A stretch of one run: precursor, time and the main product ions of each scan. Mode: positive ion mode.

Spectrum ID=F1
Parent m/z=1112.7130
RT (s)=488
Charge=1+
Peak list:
59.912:3;
66.995:3;
70.973:3;
86.096:46;
125.000:4;
146.982:58;
184.073:100;
428.340:3;
715.892:3

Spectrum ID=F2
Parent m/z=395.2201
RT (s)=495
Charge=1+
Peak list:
116.972:38;
116.984:25;
131.000:24;
145.015:19;
158.995:33;
173.011:50;
174.990:88;
177.006:50;
185.011:18;
187.027:26;
189.006:86;
191.021:19;
203.021:28;
209.084:19;
313.167:32;
331.177:100;
349.189:79;
367.198:19

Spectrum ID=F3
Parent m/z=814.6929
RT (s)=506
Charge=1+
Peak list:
60.081:2;
86.097:12;
125.000:5;
184.073:100;
185.077:12;
186.078:3

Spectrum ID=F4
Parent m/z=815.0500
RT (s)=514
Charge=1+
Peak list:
60.081:2;
86.097:14;
125.000:5;
146.982:6;
184.073:100;
185.077:15;
186.078:5

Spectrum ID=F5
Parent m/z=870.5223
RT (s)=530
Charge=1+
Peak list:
57.070:5;
69.982:4;
86.097:61;
112.851:4;
146.982:100;
184.074:37;
198.844:6;
225.244:5;
335.681:5;
619.467:32

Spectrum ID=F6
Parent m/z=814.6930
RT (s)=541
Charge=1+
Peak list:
60.081:2;
86.097:14;
125.000:5;
146.982:4;
184.073:100;
185.077:11;
186.078:2

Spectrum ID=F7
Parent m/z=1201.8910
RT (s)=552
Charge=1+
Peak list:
67.055:2;
81.070:2;
86.097:36;
95.086:4;
125.000:4;
146.982:47;
184.073:100;
185.078:5

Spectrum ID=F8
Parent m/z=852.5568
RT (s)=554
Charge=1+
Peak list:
86.097:22;
139.940:2;
146.982:23;
184.073:100;
185.077:3;
476.908:3;
746.601:3

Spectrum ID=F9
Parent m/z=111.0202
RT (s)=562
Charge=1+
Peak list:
69.045:2;
70.066:4;
87.004:11;
88.004:100;
89.002:15;
96.009:2;
97.010:87;
98.007:16;
106.015:6
